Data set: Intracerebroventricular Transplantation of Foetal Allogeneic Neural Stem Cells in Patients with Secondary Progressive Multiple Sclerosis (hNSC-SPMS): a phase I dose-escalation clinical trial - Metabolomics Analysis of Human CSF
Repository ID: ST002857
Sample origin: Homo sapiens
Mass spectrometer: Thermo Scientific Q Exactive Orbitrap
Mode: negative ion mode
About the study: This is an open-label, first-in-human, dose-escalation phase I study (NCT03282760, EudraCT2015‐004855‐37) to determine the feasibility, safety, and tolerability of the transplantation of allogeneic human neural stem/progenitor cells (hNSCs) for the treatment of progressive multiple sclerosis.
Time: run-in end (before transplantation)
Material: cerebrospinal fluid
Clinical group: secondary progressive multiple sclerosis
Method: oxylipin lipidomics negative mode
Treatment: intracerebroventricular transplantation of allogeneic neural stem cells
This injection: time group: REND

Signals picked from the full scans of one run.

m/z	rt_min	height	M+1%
463.096	5.57	2.5e4	-
628.056	5.57	2.2e4	-
761.133	5.57	2.9e5	65
490.996	5.57	2.8e5	40
734.097	5.57	1.4e5	74
611.115	5.57	7.7e4	46
657.047	5.57	7.5e4	63
775.184	5.57	5.7e4	-
457.318	5.57	5.1e4	-
776.185	5.57	4.6e4	44
748.146	5.57	4.0e4	66
525.079	5.57	3.3e4	-
740.122	5.57	3.2e4	57
653.089	5.57	3.1e4	-
770.133	5.57	2.2e4	-
625.130	5.57	2.1e4	-
474.192	5.59	4.9e4	-
242.176	5.59	2.4e4	-
503.150	5.59	2.4e4	-
469.161	5.59	2.2e4	-
537.114	5.60	2.8e5	-
375.025	5.60	2.1e5	26
539.112	5.60	9.4e4	-
573.091	5.60	8.8e4	-
407.265	5.60	8.1e4	-
429.195	5.60	8.0e4	-
421.030	5.60	7.6e4	-
470.198	5.60	7.2e4	26
302.985	5.60	6.9e4	-
103.039	5.60	6.9e4	-
583.119	5.60	6.2e4	-
523.062	5.60	6.1e4	-
627.147	5.60	5.0e4	-
519.104	5.60	4.7e4	-
505.148	5.60	4.5e4	-
185.118	5.60	4.5e4	-
515.052	5.60	4.0e4	-
345.032	5.60	3.7e4	-
659.547	5.60	3.4e4	-
418.959	5.60	2.9e4	-
474.286	5.60	1.3e5	-
509.010	5.60	8.2e4	41
575.088	5.60	4.0e4	-
613.542	5.60	3.9e4	-
475.160	5.60	3.6e4	-
159.065	5.60	3.0e4	-
303.233	5.61	1.4e5	-
326.188	5.61	7.8e4	-
451.058	5.61	7.2e4	-
411.158	5.61	6.4e4	-
227.165	5.61	4.2e4	-
191.019	5.61	6.1e4	-
431.123	5.62	2.4e5	44
360.085	5.62	1.4e5	-
253.217	5.62	1.0e5	-
103.039	5.62	7.3e4	-
120.960	5.62	6.9e4	-
339.002	5.62	2.8e5	-
460.843	5.62	2.6e5	44
537.133	5.62	2.5e5	-
115.405	5.62	2.2e5	-
643.085	5.62	2.1e5	-
208.976	5.62	2.0e5	-
120.825	5.62	1.9e5	-
639.127	5.62	1.9e5	-
459.051	5.62	1.8e5	-
393.071	5.62	1.6e5	-
653.089	5.62	1.4e5	-
489.278	5.62	1.2e5	-
269.212	5.62	1.2e5	-
585.511	5.62	1.0e5	-
375.059	5.62	7.2e4	-
120.942	5.62	6.6e4	-
281.016	5.63	3.1e5	-
549.131	5.63	2.5e5	54
461.396	5.63	2.2e5	-
633.057	5.63	1.8e5	-
241.217	5.63	1.1e5	-
555.097	5.63	9.3e4	-
301.005	5.63	7.8e4	-
529.104	5.63	1.7e5	-
635.055	5.63	1.5e5	-
640.128	5.63	1.3e5	-
477.074	5.65	7.6e4	-
135.047	5.65	6.8e4	-
449.044	5.65	1.9e5	-
491.091	5.65	1.1e5	-
537.078	5.65	1.1e5	-
525.078	5.65	1.0e5	-
145.050	5.65	5.8e4	-
195.014	5.66	8.5e4	-
570.087	5.66	6.4e4	-
367.264	5.67	9.4e4	-
103.038	5.67	5.2e4	-
312.172	5.68	9.4e4	-
418.960	5.68	6.1e4	-
461.389	5.68	3.9e4	-
707.076	5.68	3.0e5	-
709.076	5.68	2.9e5	-
164.817	5.68	2.9e5	-
